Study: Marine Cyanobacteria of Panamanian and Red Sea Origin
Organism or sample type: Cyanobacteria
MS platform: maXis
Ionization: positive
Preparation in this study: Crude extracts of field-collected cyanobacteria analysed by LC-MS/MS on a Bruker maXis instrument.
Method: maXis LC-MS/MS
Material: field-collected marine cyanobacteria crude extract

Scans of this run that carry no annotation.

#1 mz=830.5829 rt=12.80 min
TALL (> 20 %):
146.118, 260.169, 277.107, 285.015, 288.155, 295.118, 332.146, 334.161, 374.160, 656.418, 718.463, 769.528, 770.552, 771.557, 773.500, 828.561
MEDIUM (5–20 %):
306.165, 544.288

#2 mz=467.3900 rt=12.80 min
TALL (> 20 %):
465.235, 467.385
MEDIUM (5–20 %):
391.195, 433.432

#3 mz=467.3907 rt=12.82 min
TALL (> 20 %):
465.226, 467.386
MEDIUM (5–20 %):
135.126, 165.129
SHORT (≤ 5 %):
448.422, 465.128

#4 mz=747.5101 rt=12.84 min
TALL (> 20 %):
251.092, 709.379, 710.383, 711.381, 747.502
MEDIUM (5–20 %):
205.085, 575.355, 687.481, 693.347, 744.540
SHORT (≤ 5 %):
233.082, 252.093, 269.100, 576.359, 635.374, 694.351, 712.383, 745.535

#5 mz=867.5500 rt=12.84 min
TALL (> 20 %):
591.262, 592.263, 867.544
MEDIUM (5–20 %):
146.116, 291.192, 322.222, 531.240, 555.305, 593.272, 594.273, 599.424, 600.429, 837.374, 863.562, 865.519, 865.570, 865.607
SHORT (≤ 5 %):
601.443

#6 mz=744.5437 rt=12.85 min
TALL (> 20 %):
205.087, 251.091, 252.093, 463.230, 575.356, 687.482, 709.379, 742.519, 744.536
MEDIUM (5–20 %):
223.096, 233.082, 269.101, 630.398, 631.401, 632.412, 635.379, 688.489, 741.511

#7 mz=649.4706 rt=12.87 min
TALL (> 20 %):
647.448, 649.463
MEDIUM (5–20 %):
213.076, 214.080, 291.114, 305.173, 313.092, 477.320, 535.326, 537.337, 589.446, 590.450, 647.619
SHORT (≤ 5 %):
147.119, 177.053, 185.079, 313.282, 630.613

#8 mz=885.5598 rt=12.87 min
TALL (> 20 %):
548.257, 549.267, 591.261, 592.261, 608.281, 609.274, 885.552
MEDIUM (5–20 %):
515.249, 531.239, 532.236, 559.235, 560.240, 594.263, 610.274, 775.532, 776.534, 867.545, 883.623

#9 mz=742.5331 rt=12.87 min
TALL (> 20 %):
205.087, 233.081, 251.090, 252.096, 269.104, 308.148, 553.371, 575.352, 630.396, 684.514, 687.480, 740.496
MEDIUM (5–20 %):
223.100, 244.133, 288.128, 381.228, 631.402, 740.709

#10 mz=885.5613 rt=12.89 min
TALL (> 20 %):
531.239, 548.263, 549.257, 550.262, 591.259, 592.259, 608.271, 609.269, 610.275, 885.549
MEDIUM (5–20 %):
515.233, 532.244, 559.232, 590.247, 593.265, 611.261, 775.525, 827.570

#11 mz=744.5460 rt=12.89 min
TALL (> 20 %):
233.080, 251.091, 269.102, 575.350, 687.482, 742.521, 744.537
MEDIUM (5–20 %):
159.080, 187.076, 205.086, 224.097, 252.096, 308.150, 381.227, 463.230, 635.373, 684.509, 709.379

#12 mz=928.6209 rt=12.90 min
TALL (> 20 %):
214.114, 310.177, 326.172, 344.183, 354.176, 372.178, 390.196, 535.229, 595.251, 654.273, 868.582, 869.604, 870.616, 924.589, 925.624, 926.618, 926.671, 926.754

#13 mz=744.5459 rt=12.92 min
TALL (> 20 %):
205.086, 233.080, 251.091, 269.102, 687.476, 744.539
MEDIUM (5–20 %):
223.095, 270.107, 290.136, 308.152, 463.228, 515.337, 575.355, 627.457, 684.518, 685.515, 688.485, 742.521

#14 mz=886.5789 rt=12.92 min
TALL (> 20 %):
531.240, 548.259, 549.265, 559.227, 591.260, 592.264, 608.277, 609.276, 610.274, 886.572
MEDIUM (5–20 %):
532.242, 550.267, 575.265, 593.262, 775.528, 827.561, 828.574, 883.621

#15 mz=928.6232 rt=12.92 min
TALL (> 20 %):
928.610
MEDIUM (5–20 %):
157.106, 344.188, 372.179, 390.199, 408.197, 535.227, 535.478, 565.255, 567.274, 568.268, 591.275, 595.261, 655.269, 868.582, 869.597, 925.577, 926.631

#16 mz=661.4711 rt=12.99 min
TALL (> 20 %):
661.465
MEDIUM (5–20 %):
179.068, 225.076, 437.211, 489.311, 549.339, 550.340, 601.443, 659.474, 659.515
SHORT (≤ 5 %):
207.063, 234.740, 404.197, 657.498, 657.702, 658.475, 658.494, 659.607

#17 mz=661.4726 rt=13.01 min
TALL (> 20 %):
225.077, 549.341, 661.468
MEDIUM (5–20 %):
161.061, 179.071, 207.066, 377.195, 437.218, 489.318, 550.345, 601.443, 658.504
SHORT (≤ 5 %):
243.088, 378.199, 490.323, 551.343, 602.453, 659.509

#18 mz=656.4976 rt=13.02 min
TALL (> 20 %):
133.066, 207.066, 225.076, 236.150, 432.235, 437.218, 446.351, 447.355, 467.337, 489.320, 544.363, 545.360, 546.375, 549.339, 601.445
MEDIUM (5–20 %):
161.063, 197.082, 355.213

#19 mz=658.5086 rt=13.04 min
TALL (> 20 %):
161.060, 179.069, 207.065, 225.076, 489.317, 549.337, 601.442, 658.502
MEDIUM (5–20 %):
226.079, 243.089, 355.215, 377.194, 437.212, 467.335, 546.377, 602.446, 656.485, 656.545

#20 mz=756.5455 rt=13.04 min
TALL (> 20 %):
320.153, 756.538
MEDIUM (5–20 %):
122.097, 236.151, 239.090, 265.107, 299.061, 355.071, 359.030, 472.259, 475.398, 696.513, 697.513, 698.544, 712.371, 753.522, 753.579, 753.666

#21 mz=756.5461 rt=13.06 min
TALL (> 20 %):
320.148, 756.538
MEDIUM (5–20 %):
122.093, 236.150, 246.145, 256.132, 274.140, 302.139, 472.267, 474.378, 475.383, 584.392, 644.415, 645.416, 696.516, 697.518, 753.562, 754.685

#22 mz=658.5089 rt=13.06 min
TALL (> 20 %):
207.064, 225.076, 489.318, 601.443, 658.503
MEDIUM (5–20 %):
161.058, 179.072, 189.055, 355.217, 377.197, 434.246, 437.214, 546.378, 549.338, 550.342, 602.446, 656.483, 656.543

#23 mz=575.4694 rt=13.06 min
TALL (> 20 %):
573.445, 575.464
MEDIUM (5–20 %):
319.230, 320.227, 325.221, 427.324, 544.501, 572.412, 572.507, 572.552, 573.395

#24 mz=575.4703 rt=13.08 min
TALL (> 20 %):
319.225, 575.465
MEDIUM (5–20 %):
320.227, 572.404, 573.438, 573.525
SHORT (≤ 5 %):
95.083, 135.113, 164.151, 239.128, 319.284, 321.236, 322.289, 331.329, 572.515, 573.406

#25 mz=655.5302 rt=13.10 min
TALL (> 20 %):
137.132, 207.068, 225.075, 236.148, 248.958, 282.139, 308.254, 313.268, 337.198, 416.261, 434.247, 446.345, 447.345, 546.376, 547.384, 637.509, 652.550, 653.438

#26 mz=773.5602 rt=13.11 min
TALL (> 20 %):
505.351, 773.557
MEDIUM (5–20 %):
146.118, 172.924, 199.093, 291.196, 514.412, 517.319, 585.448, 603.453, 671.594, 757.562, 769.540, 770.671, 770.765, 771.548, 771.590, 771.676

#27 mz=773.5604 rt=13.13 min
TALL (> 20 %):
291.195, 770.685, 771.548, 773.557
MEDIUM (5–20 %):
146.119, 236.152, 239.234, 264.265, 449.286, 505.350, 514.418, 517.310, 585.447, 586.445, 586.507, 670.584, 769.581, 769.631

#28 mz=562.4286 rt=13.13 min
TALL (> 20 %):
281.295, 282.279, 309.326, 310.311, 559.385, 562.424
MEDIUM (5–20 %):
226.222, 283.281, 299.303, 311.315, 327.339, 348.340, 413.342, 530.393, 530.493, 531.406, 560.385, 560.521

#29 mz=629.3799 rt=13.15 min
TALL (> 20 %):
629.375
MEDIUM (5–20 %):
105.073, 133.100, 230.119, 236.232, 319.217, 339.096, 522.661, 616.603, 626.479, 626.574, 627.311, 627.407, 627.476, 627.549, 627.633
SHORT (≤ 5 %):
595.256, 626.529

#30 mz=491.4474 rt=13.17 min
TALL (> 20 %):
489.424, 491.443
MEDIUM (5–20 %):
465.195, 488.413, 489.300, 489.382, 489.510

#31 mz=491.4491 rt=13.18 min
TALL (> 20 %):
491.447
MEDIUM (5–20 %):
489.432
SHORT (≤ 5 %):
449.212, 489.320, 489.811

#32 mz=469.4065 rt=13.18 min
TALL (> 20 %):
469.403
MEDIUM (5–20 %):
391.197, 433.441, 466.230

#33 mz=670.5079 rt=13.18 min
TALL (> 20 %):
670.505
MEDIUM (5–20 %):
111.087, 116.072, 334.126, 384.367, 415.251, 426.390, 429.266, 446.253, 558.376, 559.375, 629.387, 654.605, 667.597, 668.378, 668.586, 668.613, 668.667

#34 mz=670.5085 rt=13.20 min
TALL (> 20 %):
446.249, 558.376, 670.501
MEDIUM (5–20 %):
133.107, 257.241, 283.268, 334.121, 335.128, 428.241, 447.247, 559.381, 651.630, 668.604, 668.661
SHORT (≤ 5 %):
137.044, 177.091, 530.547, 667.597

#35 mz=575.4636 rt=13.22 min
TALL (> 20 %):
95.087, 173.073, 201.132, 319.222, 320.226, 334.238, 351.178, 463.302, 464.302, 505.409, 560.512, 573.401, 573.487
MEDIUM (5–20 %):
109.102, 239.050, 318.286

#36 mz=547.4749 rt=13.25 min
TALL (> 20 %):
545.374, 545.484, 547.469
MEDIUM (5–20 %):
119.085, 234.157, 240.960, 311.285, 530.484, 531.493, 544.396, 545.548

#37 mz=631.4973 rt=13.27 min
TALL (> 20 %):
631.488
MEDIUM (5–20 %):
97.105, 121.100, 249.145, 313.279, 319.221, 352.212, 354.358, 375.246, 393.234, 584.801, 628.473, 628.550, 628.591, 629.404, 629.439, 629.487, 629.567

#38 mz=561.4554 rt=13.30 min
TALL (> 20 %):
291.192, 333.238, 334.244, 559.376
MEDIUM (5–20 %):
282.275, 292.198, 305.249, 310.308, 311.312, 319.216, 519.401, 558.488, 558.546, 559.441, 559.504, 559.601
SHORT (≤ 5 %):
520.402, 559.316

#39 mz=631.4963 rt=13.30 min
TALL (> 20 %):
631.488
MEDIUM (5–20 %):
177.089, 309.337, 319.233, 320.237, 333.240, 334.244, 552.325, 628.491, 629.417, 629.456, 629.566
SHORT (≤ 5 %):
375.246

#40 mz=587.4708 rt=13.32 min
TALL (> 20 %):
333.239, 334.247, 587.464
MEDIUM (5–20 %):
291.192, 319.220, 418.255, 546.417, 585.312, 585.375, 585.463
SHORT (≤ 5 %):
191.174, 223.128, 297.905, 335.253, 545.422, 584.578, 585.237, 585.611

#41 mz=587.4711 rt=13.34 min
TALL (> 20 %):
333.243, 587.464
MEDIUM (5–20 %):
291.191, 292.192, 334.242, 545.419, 585.486
SHORT (≤ 5 %):
283.199, 287.158, 335.241, 336.245, 467.352, 573.256, 584.421, 584.514, 585.302, 585.378, 585.443

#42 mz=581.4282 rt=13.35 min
TALL (> 20 %):
581.422
MEDIUM (5–20 %):
209.133, 311.259, 313.184, 314.189, 341.216
SHORT (≤ 5 %):
123.116, 146.114, 157.105, 177.162, 233.195, 235.155, 243.212, 251.199, 535.430, 578.569, 578.659, 579.552

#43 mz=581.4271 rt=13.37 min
TALL (> 20 %):
581.420
MEDIUM (5–20 %):
313.179, 341.212, 342.215
SHORT (≤ 5 %):
110.067, 157.101, 180.090, 314.185, 315.166, 326.270, 343.209, 578.436, 578.662, 579.472

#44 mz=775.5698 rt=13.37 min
TALL (> 20 %):
775.564
MEDIUM (5–20 %):
267.088, 281.100, 449.292, 482.388, 496.402, 500.390, 505.341, 514.402, 515.410, 561.367, 590.441, 604.434, 663.405, 664.418, 673.468, 772.564, 773.590

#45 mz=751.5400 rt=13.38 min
TALL (> 20 %):
751.534
MEDIUM (5–20 %):
122.094, 146.116, 495.292, 495.346, 497.308, 498.300, 709.370, 710.382, 711.372, 712.385, 742.996, 747.507, 747.551, 748.501, 748.576, 749.403, 749.522

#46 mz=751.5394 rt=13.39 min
TALL (> 20 %):
497.306, 751.528
MEDIUM (5–20 %):
313.290, 495.292, 498.313, 499.312, 709.377, 747.558, 748.636, 749.523, 749.577
SHORT (≤ 5 %):
145.042, 272.914, 470.283, 482.381, 496.306, 712.402, 748.542

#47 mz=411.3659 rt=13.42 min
TALL (> 20 %):
411.363
MEDIUM (5–20 %):
78.100, 97.068, 98.066, 109.063, 119.088, 123.084, 157.094, 161.095, 163.112, 169.108, 175.110, 177.128, 191.181, 197.144, 199.145, 215.147, 409.175

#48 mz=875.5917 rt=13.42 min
TALL (> 20 %):
305.101, 323.114, 872.623, 873.621, 875.586
MEDIUM (5–20 %):
259.096, 316.160, 362.159, 539.242, 551.267, 596.258, 599.218, 643.416, 763.440, 813.608, 815.588, 817.580, 871.571

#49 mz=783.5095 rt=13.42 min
TALL (> 20 %):
783.505
MEDIUM (5–20 %):
145.063, 146.117, 236.149, 279.293, 344.337, 403.246, 533.274, 762.705, 779.550, 779.661, 780.534, 780.658, 780.713, 781.452, 781.531, 781.588, 781.717

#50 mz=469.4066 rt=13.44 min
TALL (> 20 %):
469.404
SHORT (≤ 5 %):
100.077, 121.106, 331.142, 466.241, 467.247, 467.334

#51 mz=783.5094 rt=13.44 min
TALL (> 20 %):
783.504
MEDIUM (5–20 %):
124.086, 403.242, 779.515, 779.663, 781.610
SHORT (≤ 5 %):
237.157, 404.252, 502.379, 535.258, 601.382, 663.451, 681.620, 780.392, 780.514, 780.663, 781.648, 781.753

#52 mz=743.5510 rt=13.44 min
TALL (> 20 %):
585.449, 743.541
MEDIUM (5–20 %):
122.100, 128.105, 159.095, 271.249, 291.198, 321.178, 416.946, 453.358, 475.340, 514.537, 586.456, 728.730, 740.549, 740.648, 740.714, 741.661

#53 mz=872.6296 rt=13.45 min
TALL (> 20 %):
277.107, 305.104, 323.114, 362.156, 591.261, 592.266, 760.503, 812.602, 815.561, 816.575, 869.562, 870.568, 870.596, 872.629
MEDIUM (5–20 %):
288.164, 306.106, 325.122, 595.262

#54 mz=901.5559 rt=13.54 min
TALL (> 20 %):
520.238, 533.255, 567.258, 592.268, 593.274, 594.275, 627.282, 869.523, 901.547
MEDIUM (5–20 %):
534.260, 567.217, 591.254, 608.263, 609.275, 626.261, 628.278, 883.529, 884.539

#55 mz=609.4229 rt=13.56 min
TALL (> 20 %):
609.415
MEDIUM (5–20 %):
441.229
SHORT (≤ 5 %):
146.115, 369.202, 370.197, 442.226, 591.510, 604.207, 606.425, 606.557, 607.436, 607.581

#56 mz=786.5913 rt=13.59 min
TALL (> 20 %):
207.104, 217.088, 233.075, 235.099, 279.085, 297.095, 353.166, 505.279, 565.295, 617.401, 677.425, 678.432, 729.526, 730.531, 784.500, 784.556, 784.595, 786.592

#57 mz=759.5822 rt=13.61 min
TALL (> 20 %):
291.194, 503.335, 757.560, 759.574
MEDIUM (5–20 %):
109.101, 195.099, 309.249, 467.373, 489.358, 490.361, 501.322, 504.338, 585.450, 586.456, 587.465, 588.463, 756.695, 757.695

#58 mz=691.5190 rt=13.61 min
TALL (> 20 %):
689.506, 691.512
MEDIUM (5–20 %):
146.119, 408.324, 549.476, 577.368, 579.387, 580.391, 675.701, 687.439, 687.497, 687.550, 688.636, 689.252, 689.653, 689.692
SHORT (≤ 5 %):
123.091

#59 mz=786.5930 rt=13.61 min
TALL (> 20 %):
189.091, 207.101, 233.079, 235.098, 251.093, 279.086, 297.098, 617.400, 618.410, 673.451, 674.458, 677.425, 678.423, 729.529, 730.537, 784.571, 784.754, 786.584

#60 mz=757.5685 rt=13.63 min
TALL (> 20 %):
291.191, 757.559
MEDIUM (5–20 %):
292.193, 293.206, 489.353, 490.360, 501.317, 502.318, 503.328, 585.447, 586.449, 587.460, 588.453
SHORT (≤ 5 %):
144.105, 155.104, 474.382, 564.468, 754.703
